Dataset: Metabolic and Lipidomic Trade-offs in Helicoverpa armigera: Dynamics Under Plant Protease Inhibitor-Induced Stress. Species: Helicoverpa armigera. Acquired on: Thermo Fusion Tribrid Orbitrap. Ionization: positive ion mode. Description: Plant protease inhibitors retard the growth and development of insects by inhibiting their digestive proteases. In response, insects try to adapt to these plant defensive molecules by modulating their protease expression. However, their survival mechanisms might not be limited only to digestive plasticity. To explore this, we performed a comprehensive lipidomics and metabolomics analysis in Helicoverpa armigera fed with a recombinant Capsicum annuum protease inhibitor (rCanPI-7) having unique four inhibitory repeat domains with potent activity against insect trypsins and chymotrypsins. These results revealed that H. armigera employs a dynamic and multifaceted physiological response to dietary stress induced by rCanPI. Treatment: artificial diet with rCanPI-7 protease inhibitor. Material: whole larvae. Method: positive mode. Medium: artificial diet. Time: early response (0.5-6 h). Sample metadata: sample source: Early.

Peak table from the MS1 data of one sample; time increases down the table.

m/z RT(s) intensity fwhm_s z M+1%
635.502 776 3.4e5 13 - -
582.546 776 2.4e5 21 - -
882.718 776 1.9e5 15 1 59
590.587 776 1.5e5 11 - -
706.598 776 1.2e5 17 - -
630.581 776 9.8e4 20 - -
203.657 776 7.3e4 7 - -
687.515 778 6.5e5 13 1 51
758.223 778 6.5e5 11 1 63
341.305 778 5.0e5 13 1 25
605.551 778 4.4e5 11 1 50
623.561 778 3.6e5 7 1 31
597.546 778 3.6e5 9 1 53
661.518 778 2.6e5 11 1 40
953.722 778 2.3e5 30 1 59
755.504 778 1.9e5 9 - -
391.284 778 1.4e5 73 - -
918.777 778 1.4e5 37 - -
311.185 778 1.1e5 31 - -
876.764 778 7.4e4 13 - -
791.663 780 5.4e5 17 1 66
784.683 780 4.9e5 9 1 61
698.256 780 2.4e5 11 1 64
713.532 780 2.2e5 13 1 42
814.587 780 2.2e5 15 1 53
997.795 780 1.6e5 11 1 52
856.704 780 1.3e5 17 1 57
923.775 780 1.0e5 15 - -
925.690 780 9.4e4 24 - -
677.487 780 8.5e4 15 - -
877.729 782 6.4e5 13 1 51
338.342 782 5.4e5 128 - -
832.703 782 5.1e5 17 1 46
838.620 782 3.0e5 24 - -
904.602 782 2.8e5 28 1 62
957.788 782 2.7e5 39 - -
782.604 782 2.6e5 19 1 41
892.761 782 1.9e5 37 - -
642.568 782 1.9e5 15 - -
668.584 782 1.7e5 13 1 51
692.656 782 1.6e5 13 - -
596.562 782 1.6e5 28 - -
871.722 782 1.1e5 9 - -
693.583 782 7.4e4 9 - -
431.352 782 5.9e4 13 - -
692.620 784 3.0e5 15 1 50
1023.811 784 1.4e5 15 - -
631.567 784 1.0e5 11 - -
1031.661 784 9.5e4 9 - -
980.769 784 9.5e4 7 - -
858.719 786 8.0e5 25 1 66
640.624 786 6.6e5 15 1 43
959.804 786 4.4e5 32 1 48
624.659 786 2.7e5 11 - -
607.567 786 2.4e5 9 - -
1056.674 786 2.2e5 15 1 63
980.563 786 1.9e5 11 1 66
552.572 786 1.4e5 15 - -
837.657 786 1.4e5 17 1 46
646.613 786 1.2e5 26 1 60
919.780 786 1.1e5 21 - -
1035.613 786 1.0e5 11 1 92
899.732 786 8.1e4 13 - -
663.610 786 7.4e4 7 - -
628.375 788 3.4e5 19 1 51
684.651 788 1.4e5 11 - -
894.777 788 1.2e5 32 - -
284.331 788 1.1e5 93 - -
652.624 788 9.4e4 11 - -
972.591 788 8.8e4 21 - -
697.575 788 8.7e4 11 - -
556.442 788 6.1e4 8 - -
624.599 789 3.7e5 11 - -
1061.629 789 1.9e5 11 1 63
925.748 789 1.6e5 11 - -
923.732 789 1.2e5 9 1 61
712.646 789 6.4e4 13 - -
263.237 789 6.2e4 30 - -
889.690 791 8.1e5 13 1 64
776.618 791 7.1e5 28 1 40
661.538 791 6.8e5 15 1 42
744.593 791 4.1e5 15 1 59
654.603 791 3.8e5 13 1 53
863.674 791 3.7e5 19 1 70
825.646 791 3.2e5 15 1 50
659.559 791 3.1e5 7 - -
644.596 791 3.0e5 13 1 48
787.639 791 2.9e5 24 - -
931.680 791 2.5e5 13 1 65
920.791 791 2.1e5 32 - -
406.329 791 2.0e5 41 - -
604.603 791 1.9e5 15 - -
789.653 791 1.6e5 15 - -
339.345 791 1.5e5 116 - -
662.607 791 1.5e5 11 - -
784.640 791 1.3e5 19 - -
820.620 791 1.2e5 13 - -
768.672 791 1.1e5 13 - -
353.232 791 8.3e4 22 - -
824.615 793 2.7e5 21 1 59
